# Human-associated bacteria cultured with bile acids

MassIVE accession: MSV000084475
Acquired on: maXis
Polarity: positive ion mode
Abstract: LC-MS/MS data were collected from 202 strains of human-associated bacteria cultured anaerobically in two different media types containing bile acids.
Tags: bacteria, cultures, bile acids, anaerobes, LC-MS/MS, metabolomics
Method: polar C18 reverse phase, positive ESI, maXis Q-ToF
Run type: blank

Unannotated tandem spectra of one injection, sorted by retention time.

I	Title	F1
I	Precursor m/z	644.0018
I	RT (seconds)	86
│ Peak m/z │ rel_int │
│ 90.9799 │ 0.52 │
│ 106.0283 │ 0.32 │
│ 183.1093 │ 0.36 │
│ 284.8509 │ 0.40 │
│ 433.0111 │ 0.35 │
│ 436.0349 │ 0.59 │
│ 470.8893 │ 0.39 │
│ 487.3552 │ 0.52 │
│ 497.3899 │ 0.44 │
│ 510.8631 │ 0.27 │
│ 526.7426 │ 0.40 │
│ 544.8845 │ 0.34 │
│ 546.9120 │ 0.25 │
│ 561.9837 │ 0.34 │
│ 596.8679 │ 0.44 │
│ 602.0195 │ 1.00 │
│ 603.0242 │ 0.34 │
│ 619.7482 │ 0.36 │

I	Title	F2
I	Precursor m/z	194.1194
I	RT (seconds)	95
│ Peak m/z │ rel_int │
│ 79.0497 │ 0.11 │
│ 98.9864 │ 0.10 │
│ 100.9344 │ 0.08 │
│ 101.9504 │ 0.13 │
│ 102.9484 │ 0.08 │
│ 107.0488 │ 0.41 │
│ 108.0506 │ 0.09 │
│ 113.0693 │ 0.07 │
│ 120.0842 │ 0.09 │
│ 130.9666 │ 0.11 │
│ 133.0002 │ 0.10 │
│ 134.9430 │ 0.09 │
│ 134.9734 │ 0.08 │
│ 135.0448 │ 1.00 │
│ 136.0503 │ 0.09 │
│ 144.0417 │ 0.09 │
│ 168.9234 │ 0.08 │
│ 170.9186 │ 0.09 │
│ 174.9720 │ 0.09 │
│ 184.9297 │ 0.11 │
│ 190.9809 │ 0.10 │
│ 194.1223 │ 0.13 │

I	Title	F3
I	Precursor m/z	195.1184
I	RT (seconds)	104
│ Peak m/z │ rel_int │
│ 84.9581 │ 0.04 │
│ 91.0555 │ 0.07 │
│ 98.0583 │ 0.09 │
│ 98.9754 │ 0.05 │
│ 105.9582 │ 0.05 │
│ 107.0484 │ 0.56 │
│ 108.9590 │ 0.05 │
│ 110.0336 │ 0.06 │
│ 117.9367 │ 0.08 │
│ 120.0809 │ 0.05 │
│ 120.9077 │ 0.05 │
│ 123.0445 │ 0.05 │
│ 127.0347 │ 0.05 │
│ 132.9289 │ 0.06 │
│ 135.0425 │ 1.00 │
│ 136.0493 │ 0.07 │
│ 136.9296 │ 0.13 │
│ 150.0544 │ 0.06 │
│ 152.9296 │ 0.07 │
│ 160.9708 │ 0.07 │
│ 168.9277 │ 0.06 │
│ 186.9361 │ 0.12 │

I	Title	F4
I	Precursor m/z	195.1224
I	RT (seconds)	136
│ Peak m/z │ rel_int │
│ 91.0528 │ 0.05 │
│ 103.0532 │ 0.04 │
│ 107.0490 │ 1.00 │
│ 108.0537 │ 0.09 │
│ 113.9424 │ 0.06 │
│ 124.1111 │ 0.04 │
│ 132.9709 │ 0.04 │
│ 135.0438 │ 0.86 │
│ 136.0483 │ 0.10 │
│ 137.0530 │ 0.05 │
│ 148.8855 │ 0.03 │
│ 148.9697 │ 0.06 │
│ 150.1775 │ 0.03 │
│ 152.9044 │ 0.06 │
│ 186.9430 │ 0.04 │

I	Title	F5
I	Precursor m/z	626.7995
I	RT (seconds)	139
│ Peak m/z │ rel_int │
│ 147.0761 │ 0.06 │
│ 152.0523 │ 0.06 │
│ 153.0410 │ 0.06 │
│ 175.1203 │ 0.09 │
│ 285.1482 │ 0.06 │
│ 382.1165 │ 0.10 │
│ 433.9670 │ 0.06 │
│ 438.3871 │ 0.06 │
│ 449.1350 │ 0.06 │
│ 478.0003 │ 0.10 │
│ 514.7438 │ 0.09 │
│ 540.0034 │ 0.08 │
│ 541.0040 │ 0.11 │
│ 542.0264 │ 0.09 │
│ 559.0025 │ 0.05 │
│ 565.0422 │ 0.07 │
│ 600.1887 │ 0.06 │
│ 622.0164 │ 0.09 │
│ 623.0341 │ 1.00 │
│ 624.0339 │ 0.84 │
│ 625.0368 │ 0.13 │
│ 625.0896 │ 0.05 │

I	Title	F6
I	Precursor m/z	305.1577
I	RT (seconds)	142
│ Peak m/z │ rel_int │
│ 82.0618 │ 0.05 │
│ 84.0788 │ 0.15 │
│ 84.9608 │ 0.11 │
│ 120.0811 │ 0.10 │
│ 162.9218 │ 0.07 │
│ 168.9308 │ 0.09 │
│ 180.8874 │ 0.07 │
│ 196.9143 │ 0.09 │
│ 201.1586 │ 0.06 │
│ 202.8761 │ 0.07 │
│ 212.0425 │ 0.06 │
│ 216.9378 │ 0.05 │
│ 253.9427 │ 0.08 │
│ 256.9044 │ 0.06 │
│ 257.8477 │ 0.08 │
│ 258.1790 │ 0.08 │
│ 263.9078 │ 0.07 │
│ 269.9355 │ 0.06 │
│ 272.1463 │ 0.06 │
│ 283.0151 │ 0.06 │
│ 291.9164 │ 0.06 │
│ 305.1587 │ 1.00 │

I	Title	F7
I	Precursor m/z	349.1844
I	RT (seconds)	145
│ Peak m/z │ rel_int │
│ 84.0805 │ 0.16 │
│ 95.0553 │ 0.10 │
│ 138.0565 │ 0.10 │
│ 155.0775 │ 0.08 │
│ 156.0912 │ 0.11 │
│ 158.9282 │ 0.09 │
│ 198.0403 │ 0.09 │
│ 212.0463 │ 0.09 │
│ 212.9626 │ 0.10 │
│ 226.9748 │ 0.08 │
│ 232.9272 │ 0.09 │
│ 246.9250 │ 0.08 │
│ 247.9408 │ 0.08 │
│ 255.9328 │ 0.08 │
│ 287.9998 │ 0.09 │
│ 295.8961 │ 0.08 │
│ 297.9463 │ 0.09 │
│ 308.9651 │ 0.08 │
│ 314.9531 │ 0.08 │
│ 332.1989 │ 0.14 │
│ 340.3480 │ 0.11 │
│ 349.1810 │ 1.00 │

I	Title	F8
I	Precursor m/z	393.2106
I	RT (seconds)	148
│ Peak m/z │ rel_int │
│ 161.0481 │ 0.08 │
│ 171.9325 │ 0.07 │
│ 176.8988 │ 0.08 │
│ 205.0367 │ 0.12 │
│ 211.0300 │ 0.13 │
│ 250.8863 │ 0.07 │
│ 259.0029 │ 0.08 │
│ 263.9047 │ 0.09 │
│ 281.8513 │ 0.12 │
│ 285.0910 │ 0.11 │
│ 289.9449 │ 0.07 │
│ 294.1886 │ 0.09 │
│ 296.9371 │ 0.07 │
│ 297.6945 │ 0.09 │
│ 312.9089 │ 0.11 │
│ 313.1746 │ 0.08 │
│ 331.2166 │ 0.07 │
│ 336.1262 │ 0.08 │
│ 345.1682 │ 0.09 │
│ 345.3641 │ 0.09 │
│ 375.0184 │ 0.10 │
│ 393.2081 │ 1.00 │

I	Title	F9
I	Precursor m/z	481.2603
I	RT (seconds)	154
│ Peak m/z │ rel_int │
│ 89.0699 │ 0.08 │
│ 96.0792 │ 0.09 │
│ 102.0611 │ 0.08 │
│ 103.9424 │ 0.12 │
│ 179.0683 │ 0.14 │
│ 208.0703 │ 0.11 │
│ 212.8939 │ 0.11 │
│ 216.2094 │ 0.09 │
│ 226.9138 │ 0.09 │
│ 226.9324 │ 0.09 │
│ 250.1575 │ 0.09 │
│ 250.9354 │ 0.09 │
│ 269.0697 │ 0.09 │
│ 310.8885 │ 0.09 │
│ 312.9384 │ 0.12 │
│ 354.9927 │ 0.08 │
│ 362.8607 │ 0.09 │
│ 362.8941 │ 0.08 │
│ 376.9114 │ 0.09 │
│ 387.2444 │ 0.14 │
│ 416.8504 │ 0.10 │
│ 481.2633 │ 1.00 │

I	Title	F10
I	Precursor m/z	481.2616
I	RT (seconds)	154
│ Peak m/z │ rel_int │
│ 84.0795 │ 0.06 │
│ 137.0037 │ 0.14 │
│ 204.8922 │ 0.05 │
│ 204.9367 │ 0.10 │
│ 207.2196 │ 0.09 │
│ 248.8974 │ 0.11 │
│ 260.9048 │ 0.10 │
│ 314.8875 │ 0.12 │
│ 341.2362 │ 0.12 │
│ 364.9993 │ 0.07 │
│ 392.9286 │ 0.09 │
│ 398.9503 │ 0.08 │
│ 401.1812 │ 0.12 │
│ 403.8241 │ 0.09 │
│ 413.2176 │ 0.06 │
│ 420.2361 │ 0.07 │
│ 426.3437 │ 0.12 │
│ 472.2056 │ 0.11 │
│ 481.2601 │ 1.00 │

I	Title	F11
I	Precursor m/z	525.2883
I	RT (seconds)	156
│ Peak m/z │ rel_int │
│ 90.9786 │ 0.18 │
│ 129.1029 │ 0.13 │
│ 180.9338 │ 0.11 │
│ 188.9174 │ 0.10 │
│ 194.0603 │ 0.09 │
│ 199.0773 │ 0.08 │
│ 218.9331 │ 0.09 │
│ 256.9713 │ 0.13 │
│ 262.9441 │ 0.12 │
│ 268.0775 │ 0.11 │
│ 287.8563 │ 0.11 │
│ 310.8856 │ 0.09 │
│ 323.1182 │ 0.09 │
│ 340.9471 │ 0.12 │
│ 350.3838 │ 0.12 │
│ 370.2455 │ 0.14 │
│ 374.8244 │ 0.14 │
│ 389.3062 │ 0.09 │
│ 415.0716 │ 0.12 │
│ 417.0065 │ 0.08 │
│ 473.4016 │ 0.16 │
│ 525.2875 │ 1.00 │

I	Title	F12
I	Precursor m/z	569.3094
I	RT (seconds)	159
│ Peak m/z │ rel_int │
│ 110.0726 │ 0.20 │
│ 141.1001 │ 0.09 │
│ 151.0550 │ 0.09 │
│ 200.9461 │ 0.11 │
│ 209.1502 │ 0.08 │
│ 276.9293 │ 0.08 │
│ 282.2555 │ 0.08 │
│ 295.1252 │ 0.11 │
│ 300.9038 │ 0.09 │
│ 318.8795 │ 0.10 │
│ 328.9088 │ 0.10 │
│ 335.8471 │ 0.12 │
│ 339.1665 │ 0.09 │
│ 355.7053 │ 0.10 │
│ 363.7260 │ 0.13 │
│ 394.2256 │ 0.12 │
│ 396.9821 │ 0.09 │
│ 412.9593 │ 0.13 │
│ 465.1168 │ 0.09 │
│ 508.8537 │ 0.08 │
│ 529.3326 │ 0.11 │
│ 569.3149 │ 1.00 │

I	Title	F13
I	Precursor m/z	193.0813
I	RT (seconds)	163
│ Peak m/z │ rel_int │
│ 82.9345 │ 0.07 │
│ 98.0590 │ 0.08 │
│ 104.0105 │ 0.07 │
│ 107.0496 │ 0.33 │
│ 109.1052 │ 0.06 │
│ 116.9118 │ 0.04 │
│ 124.0806 │ 0.03 │
│ 131.0525 │ 0.08 │
│ 135.0434 │ 1.00 │
│ 147.0769 │ 0.08 │
│ 151.0945 │ 0.07 │
│ 164.1216 │ 0.07 │
│ 167.0642 │ 0.11 │
│ 175.0534 │ 0.07 │

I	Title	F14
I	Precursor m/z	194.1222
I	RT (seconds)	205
│ Peak m/z │ rel_int │
│ 83.9291 │ 0.05 │
│ 84.9651 │ 0.09 │
│ 93.0612 │ 0.09 │
│ 98.0623 │ 0.05 │
│ 105.0677 │ 0.05 │
│ 106.0736 │ 0.05 │
│ 107.0496 │ 0.56 │
│ 108.0558 │ 0.06 │
│ 109.9574 │ 0.05 │
│ 116.9318 │ 0.05 │
│ 129.0246 │ 0.07 │
│ 134.0687 │ 0.05 │
│ 134.9431 │ 0.06 │
│ 135.0426 │ 1.00 │
│ 136.0493 │ 0.14 │
│ 140.9534 │ 0.06 │
│ 149.9577 │ 0.07 │
│ 150.9745 │ 0.07 │
│ 154.0745 │ 0.05 │
│ 160.0520 │ 0.05 │
│ 169.0720 │ 0.06 │
│ 194.1229 │ 0.05 │

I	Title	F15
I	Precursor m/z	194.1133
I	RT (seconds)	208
│ Peak m/z │ rel_int │
│ 77.0359 │ 0.04 │
│ 83.9328 │ 0.04 │
│ 84.9596 │ 0.08 │
│ 85.9429 │ 0.05 │
│ 91.0531 │ 0.06 │
│ 100.0795 │ 0.05 │
│ 107.0497 │ 0.50 │
│ 108.0665 │ 0.05 │
│ 114.9142 │ 0.06 │
│ 125.0361 │ 0.06 │
│ 128.9915 │ 0.06 │
│ 135.0443 │ 1.00 │
│ 136.0499 │ 0.10 │
│ 136.9328 │ 0.04 │
│ 138.9516 │ 0.04 │
│ 140.9553 │ 0.04 │
│ 150.9329 │ 0.04 │
│ 156.9534 │ 0.04 │
│ 170.9458 │ 0.05 │

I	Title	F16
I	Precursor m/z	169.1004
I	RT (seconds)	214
│ Peak m/z │ rel_int │
│ 81.0732 │ 0.09 │
│ 84.9608 │ 1.00 │
│ 85.9661 │ 0.09 │
│ 88.9546 │ 0.05 │
│ 97.9931 │ 0.12 │
│ 99.0617 │ 0.10 │
│ 102.9674 │ 0.11 │
│ 136.9594 │ 0.07 │
│ 146.9980 │ 0.05 │
│ 156.9855 │ 0.05 │

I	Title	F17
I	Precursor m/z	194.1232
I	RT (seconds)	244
│ Peak m/z │ rel_int │
│ 97.9934 │ 0.05 │
│ 98.0572 │ 0.06 │
│ 99.0620 │ 0.05 │
│ 102.9700 │ 0.04 │
│ 107.0481 │ 0.66 │
│ 107.9301 │ 0.03 │
│ 108.0484 │ 0.05 │
│ 108.8741 │ 0.04 │
│ 133.0700 │ 0.07 │
│ 133.1004 │ 0.05 │
│ 135.0434 │ 1.00 │
│ 136.0486 │ 0.21 │
│ 137.0501 │ 0.07 │
│ 145.0070 │ 0.04 │
│ 150.0907 │ 0.04 │
│ 161.9443 │ 0.05 │
│ 164.0766 │ 0.03 │
│ 194.1214 │ 0.09 │

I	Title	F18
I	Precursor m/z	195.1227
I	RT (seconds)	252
│ Peak m/z │ rel_int │
│ 79.8810 │ 0.05 │
│ 98.0206 │ 0.05 │
│ 107.0487 │ 0.46 │
│ 115.0098 │ 0.06 │
│ 122.0177 │ 0.06 │
│ 134.9611 │ 0.04 │
│ 135.0439 │ 1.00 │
│ 136.0472 │ 0.14 │
│ 136.0987 │ 0.07 │
│ 137.0507 │ 0.08 │
│ 146.9747 │ 0.06 │
│ 149.0849 │ 0.08 │
│ 165.0742 │ 0.05 │
│ 169.1086 │ 0.03 │
│ 170.9627 │ 0.06 │

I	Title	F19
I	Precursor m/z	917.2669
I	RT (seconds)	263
│ Peak m/z │ rel_int │
│ 86.0951 │ 0.18 │
│ 87.1010 │ 0.12 │
│ 129.1036 │ 0.10 │
│ 187.1451 │ 0.12 │
│ 202.0948 │ 0.11 │
│ 226.9557 │ 0.21 │
│ 245.0976 │ 0.12 │
│ 251.1458 │ 0.11 │
│ 282.1109 │ 0.10 │
│ 294.1277 │ 0.13 │
│ 296.2602 │ 1.00 │
│ 403.1943 │ 0.15 │
│ 450.8719 │ 0.14 │
│ 530.2528 │ 0.17 │
│ 535.2292 │ 0.16 │
│ 598.9442 │ 0.15 │
│ 606.9735 │ 0.11 │
│ 702.3286 │ 0.10 │
│ 723.7532 │ 0.12 │
│ 759.4551 │ 0.10 │
│ 770.7668 │ 0.11 │
│ 881.4683 │ 0.12 │

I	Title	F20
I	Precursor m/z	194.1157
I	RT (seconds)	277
│ Peak m/z │ rel_int │
│ 79.0518 │ 0.05 │
│ 86.9776 │ 0.03 │
│ 107.0494 │ 0.42 │
│ 107.0729 │ 0.04 │
│ 108.0526 │ 0.10 │
│ 114.9156 │ 0.05 │
│ 117.0361 │ 0.05 │
│ 130.9617 │ 0.04 │
│ 135.0438 │ 1.00 │
│ 141.0616 │ 0.05 │
│ 146.0834 │ 0.05 │
│ 149.0430 │ 0.09 │
│ 170.9596 │ 0.05 │
│ 194.1187 │ 0.15 │

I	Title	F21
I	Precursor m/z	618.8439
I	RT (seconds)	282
│ Peak m/z │ rel_int │
│ 245.9301 │ 0.07 │
│ 269.9328 │ 0.07 │
│ 289.9447 │ 0.13 │
│ 291.9381 │ 0.09 │
│ 331.9572 │ 0.15 │
│ 349.9612 │ 0.07 │
│ 351.9554 │ 0.07 │
│ 373.9671 │ 0.08 │
│ 393.9684 │ 0.30 │
│ 413.9768 │ 0.20 │
│ 414.9703 │ 0.09 │
│ 415.9757 │ 0.12 │
│ 455.9815 │ 0.18 │
│ 457.9815 │ 0.09 │
│ 475.9906 │ 0.26 │
│ 477.9876 │ 0.66 │
│ 478.9827 │ 0.09 │
│ 540.0030 │ 1.00 │
│ 541.0096 │ 0.10 │
│ 558.0157 │ 0.36 │
│ 558.1770 │ 0.09 │
│ 616.1744 │ 0.08 │

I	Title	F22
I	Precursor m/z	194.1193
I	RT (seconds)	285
│ Peak m/z │ rel_int │
│ 77.0398 │ 0.09 │
│ 78.0366 │ 0.07 │
│ 97.9741 │ 0.11 │
│ 100.9387 │ 0.08 │
│ 107.0490 │ 1.00 │
│ 135.0448 │ 0.84 │
│ 136.0450 │ 0.18 │
│ 136.0935 │ 0.07 │
│ 140.9195 │ 0.08 │
│ 153.0535 │ 0.07 │
│ 168.9059 │ 0.07 │
│ 172.9879 │ 0.04 │
│ 177.0396 │ 0.07 │

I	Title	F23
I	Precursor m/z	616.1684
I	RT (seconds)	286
│ Peak m/z │ rel_int │
│ 129.1019 │ 0.25 │
│ 226.9509 │ 0.23 │
│ 235.1354 │ 0.32 │
│ 246.9318 │ 0.24 │
│ 278.9084 │ 0.27 │
│ 288.9279 │ 0.24 │
│ 294.8826 │ 0.25 │
│ 296.9000 │ 0.24 │
│ 317.8987 │ 0.26 │
│ 336.9584 │ 0.27 │
│ 354.9140 │ 0.28 │
│ 383.0784 │ 0.30 │
│ 397.1930 │ 0.32 │
│ 408.8429 │ 0.25 │
│ 440.8427 │ 0.28 │
│ 475.0032 │ 0.24 │
│ 513.1760 │ 0.32 │
│ 540.0138 │ 1.00 │
│ 556.7706 │ 0.24 │
│ 557.1711 │ 0.23 │
│ 596.8383 │ 0.24 │
│ 616.1725 │ 0.93 │

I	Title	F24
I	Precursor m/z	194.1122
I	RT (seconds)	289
│ Peak m/z │ rel_int │
│ 103.0522 │ 0.06 │
│ 105.0724 │ 0.07 │
│ 107.0482 │ 0.53 │
│ 107.9268 │ 0.06 │
│ 107.9577 │ 0.06 │
│ 110.0035 │ 0.08 │
│ 118.9193 │ 0.05 │
│ 130.0117 │ 0.09 │
│ 133.0348 │ 0.07 │
│ 135.0443 │ 1.00 │
│ 137.0507 │ 0.09 │
│ 150.0662 │ 0.07 │
│ 150.1087 │ 0.06 │
│ 151.0982 │ 0.05 │
│ 154.0748 │ 0.09 │
│ 162.9628 │ 0.12 │

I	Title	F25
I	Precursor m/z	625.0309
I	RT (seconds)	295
│ Peak m/z │ rel_int │
│ 393.9733 │ 0.04 │
│ 415.9717 │ 0.03 │
│ 455.9877 │ 0.03 │
│ 475.9888 │ 0.03 │
│ 477.9895 │ 0.03 │
│ 540.0053 │ 0.12 │
│ 541.0089 │ 0.03 │
│ 558.0170 │ 0.04 │
│ 622.0292 │ 1.00 │
│ 623.0328 │ 0.17 │

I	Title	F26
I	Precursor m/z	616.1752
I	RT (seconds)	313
│ Peak m/z │ rel_int │
│ 80.9484 │ 0.19 │
│ 110.0713 │ 0.24 │
│ 118.9310 │ 0.21 │
│ 158.9600 │ 0.19 │
│ 208.9627 │ 0.39 │
│ 220.9447 │ 0.24 │
│ 228.9180 │ 0.22 │
│ 313.1847 │ 0.23 │
│ 316.9059 │ 0.22 │
│ 330.9205 │ 0.19 │
│ 331.9631 │ 0.21 │
│ 393.9638 │ 0.19 │
│ 408.8939 │ 0.22 │
│ 413.9680 │ 0.24 │
│ 477.9922 │ 0.22 │
│ 496.9699 │ 0.21 │
│ 540.0200 │ 0.45 │
│ 544.0446 │ 0.22 │
│ 557.1611 │ 0.47 │
│ 559.1792 │ 0.41 │
│ 584.1536 │ 0.21 │
│ 616.1810 │ 1.00 │

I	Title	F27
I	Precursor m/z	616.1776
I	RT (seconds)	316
│ Peak m/z │ rel_int │
│ 80.9493 │ 0.10 │
│ 90.9744 │ 0.19 │
│ 188.9120 │ 0.09 │
│ 217.2779 │ 0.10 │
│ 249.9546 │ 0.09 │
│ 269.9344 │ 0.10 │
│ 291.9359 │ 0.09 │
│ 351.9648 │ 0.09 │
│ 405.9733 │ 0.12 │
│ 414.8296 │ 0.18 │
│ 448.8078 │ 0.09 │
│ 477.9962 │ 0.12 │
│ 496.8400 │ 0.09 │
│ 511.1671 │ 0.13 │
│ 515.1400 │ 0.11 │
│ 540.0026 │ 0.43 │
│ 557.1674 │ 0.44 │
│ 557.2943 │ 0.10 │
│ 558.1625 │ 0.18 │
│ 598.1454 │ 0.08 │
│ 614.1945 │ 0.10 │
│ 616.1713 │ 1.00 │

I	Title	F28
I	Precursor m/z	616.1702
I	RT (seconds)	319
│ Peak m/z │ rel_int │
│ 90.9783 │ 0.11 │
│ 123.0564 │ 0.07 │
│ 128.9541 │ 0.07 │
│ 161.0271 │ 0.08 │
│ 210.9264 │ 0.06 │
│ 211.0319 │ 0.06 │
│ 254.8952 │ 0.06 │
│ 306.9478 │ 0.07 │
│ 329.9693 │ 0.07 │
│ 385.0297 │ 0.07 │
│ 413.9688 │ 0.06 │
│ 458.7713 │ 0.07 │
│ 472.8205 │ 0.06 │
│ 477.9934 │ 0.07 │
│ 479.0573 │ 0.06 │
│ 496.1567 │ 0.07 │
│ 540.0005 │ 0.08 │
│ 548.8023 │ 0.06 │
│ 555.1593 │ 0.10 │
│ 557.1641 │ 0.45 │
│ 558.1634 │ 0.18 │
│ 616.1764 │ 1.00 │

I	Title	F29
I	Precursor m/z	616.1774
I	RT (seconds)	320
│ Peak m/z │ rel_int │
│ 120.9988 │ 0.07 │
│ 200.8887 │ 0.07 │
│ 210.9212 │ 0.07 │
│ 264.9235 │ 0.07 │
│ 351.9664 │ 0.07 │
│ 392.8890 │ 0.08 │
│ 393.9658 │ 0.15 │
│ 396.9480 │ 0.07 │
│ 414.8871 │ 0.07 │
│ 433.9782 │ 0.08 │
│ 450.9548 │ 0.10 │
│ 472.8595 │ 0.07 │
│ 476.0019 │ 0.07 │
│ 477.9724 │ 0.12 │
│ 527.1529 │ 0.07 │
│ 539.9991 │ 0.13 │
│ 557.1630 │ 1.00 │
│ 558.0225 │ 0.07 │
│ 558.1655 │ 0.22 │
│ 559.1884 │ 0.15 │
│ 614.1746 │ 0.09 │
│ 616.1793 │ 0.87 │

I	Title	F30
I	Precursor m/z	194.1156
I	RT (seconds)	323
│ Peak m/z │ rel_int │
│ 103.9585 │ 0.05 │
│ 105.0680 │ 0.04 │
│ 107.0475 │ 0.77 │
│ 107.0947 │ 0.03 │
│ 118.9486 │ 0.06 │
│ 127.0846 │ 0.06 │
│ 129.0715 │ 0.08 │
│ 134.9405 │ 0.08 │
│ 135.0430 │ 1.00 │
│ 136.0470 │ 0.12 │
│ 137.0557 │ 0.05 │
│ 149.1240 │ 0.07 │
│ 165.1201 │ 0.04 │
